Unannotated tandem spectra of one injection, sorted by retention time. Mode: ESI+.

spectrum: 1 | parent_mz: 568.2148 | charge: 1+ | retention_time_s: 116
m/z=204.0656 | relInt=100.0
m/z=205.0690 | relInt=32.7
m/z=221.0921 | relInt=43.6
m/z=222.0952 | relInt=13.6

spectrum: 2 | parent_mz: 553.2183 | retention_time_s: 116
m/z=162.0550 | relInt=3.8
m/z=204.0655 | relInt=100.0
m/z=205.0689 | relInt=20.2
m/z=221.0920 | relInt=61.5
m/z=222.0954 | relInt=13.3

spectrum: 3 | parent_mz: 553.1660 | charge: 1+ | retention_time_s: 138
m/z=162.0550 | relInt=3.3
m/z=204.0656 | relInt=100.0
m/z=205.0690 | relInt=17.5
m/z=206.0716 | relInt=3.4
m/z=221.0921 | relInt=39.0
m/z=222.0951 | relInt=9.6

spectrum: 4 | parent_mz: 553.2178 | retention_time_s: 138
m/z=162.0550 | relInt=4.1
m/z=204.0655 | relInt=100.0
m/z=205.0689 | relInt=17.9
m/z=206.0708 | relInt=3.6
m/z=221.0920 | relInt=60.4
m/z=222.0954 | relInt=12.0

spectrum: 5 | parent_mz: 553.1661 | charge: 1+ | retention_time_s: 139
m/z=204.0656 | relInt=100.0
m/z=205.0689 | relInt=22.6
m/z=221.0919 | relInt=41.0
m/z=222.0966 | relInt=7.4
m/z=306.8384 | relInt=3.9
m/z=407.0807 | relInt=3.5
m/z=457.9739 | relInt=4.2

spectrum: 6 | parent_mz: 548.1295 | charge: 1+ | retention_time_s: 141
m/z=82.9408 | relInt=3.6
m/z=209.1929 | relInt=3.4
m/z=219.0174 | relInt=5.7
m/z=237.0283 | relInt=5.2
m/z=238.0631 | relInt=3.1
m/z=277.2954 | relInt=3.4
m/z=326.0528 | relInt=6.8
m/z=335.1725 | relInt=5.0
m/z=335.2094 | relInt=10.1
m/z=370.0807 | relInt=40.9
m/z=388.0915 | relInt=100.0
m/z=388.1419 | relInt=6.1
m/z=430.1017 | relInt=3.1
m/z=458.1354 | relInt=5.9
m/z=471.4499 | relInt=3.8
m/z=486.1335 | relInt=3.8
m/z=488.1096 | relInt=7.0
m/z=548.1252 | relInt=27.4

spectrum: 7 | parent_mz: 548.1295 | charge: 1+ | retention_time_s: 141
m/z=100.8900 | relInt=6.5
m/z=219.0190 | relInt=5.9
m/z=370.0818 | relInt=44.4
m/z=386.7320 | relInt=6.4
m/z=388.0916 | relInt=100.0
m/z=458.1355 | relInt=9.5
m/z=492.2568 | relInt=6.8
m/z=521.7609 | relInt=7.1
m/z=548.1292 | relInt=24.9

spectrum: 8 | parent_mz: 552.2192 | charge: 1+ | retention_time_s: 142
m/z=82.9379 | relInt=5.6
m/z=122.0604 | relInt=6.6
m/z=168.0656 | relInt=88.1
m/z=185.0413 | relInt=5.1
m/z=204.0655 | relInt=100.0
m/z=221.0921 | relInt=47.1
m/z=239.0964 | relInt=5.5
m/z=335.1617 | relInt=10.3
m/z=335.1989 | relInt=15.1
m/z=335.2548 | relInt=4.5
m/z=349.0897 | relInt=6.7
m/z=393.1747 | relInt=5.2
m/z=424.0657 | relInt=5.6
m/z=434.6643 | relInt=4.7
m/z=511.1423 | relInt=17.5

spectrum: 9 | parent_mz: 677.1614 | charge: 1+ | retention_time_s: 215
m/z=139.0391 | relInt=4.6
m/z=153.0181 | relInt=13.4
m/z=245.0444 | relInt=10.3
m/z=287.0550 | relInt=100.0
m/z=308.0924 | relInt=11.1
m/z=318.0754 | relInt=3.2
m/z=331.0464 | relInt=3.1
m/z=364.0800 | relInt=3.3
m/z=381.1090 | relInt=4.6
m/z=398.0859 | relInt=4.0
m/z=490.1133 | relInt=10.5
m/z=507.1414 | relInt=3.5

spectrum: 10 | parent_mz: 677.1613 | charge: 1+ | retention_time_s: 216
m/z=139.0389 | relInt=3.6
m/z=153.0182 | relInt=15.4
m/z=245.0448 | relInt=7.4
m/z=287.0551 | relInt=100.0
m/z=308.0923 | relInt=10.5
m/z=331.0440 | relInt=3.3
m/z=364.0808 | relInt=4.7
m/z=381.1085 | relInt=5.9
m/z=420.1053 | relInt=3.2
m/z=490.1134 | relInt=10.6
m/z=507.1419 | relInt=4.0

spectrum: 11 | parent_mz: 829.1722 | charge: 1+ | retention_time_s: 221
m/z=153.0183 | relInt=39.0
m/z=204.0663 | relInt=4.7
m/z=287.0549 | relInt=100.0
m/z=320.0905 | relInt=5.1
m/z=335.1951 | relInt=3.3
m/z=335.2291 | relInt=3.7
m/z=439.0658 | relInt=13.3
m/z=517.1230 | relInt=4.2

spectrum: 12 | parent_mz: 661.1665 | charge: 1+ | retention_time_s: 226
m/z=82.9417 | relInt=3.2
m/z=127.0398 | relInt=4.4
m/z=153.0183 | relInt=100.0
m/z=179.0339 | relInt=12.0
m/z=204.0659 | relInt=12.1
m/z=221.0932 | relInt=4.0
m/z=271.0600 | relInt=74.6
m/z=287.0552 | relInt=4.1
m/z=289.0722 | relInt=5.3
m/z=304.0978 | relInt=3.7
m/z=319.1076 | relInt=3.4
m/z=331.0453 | relInt=26.0
m/z=335.2003 | relInt=3.9
m/z=335.2343 | relInt=6.3
m/z=335.2699 | relInt=3.8
m/z=348.0867 | relInt=6.5
m/z=614.5033 | relInt=3.5

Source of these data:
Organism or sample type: Cercis canadensis
Mass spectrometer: Orbitrap Fusion
Run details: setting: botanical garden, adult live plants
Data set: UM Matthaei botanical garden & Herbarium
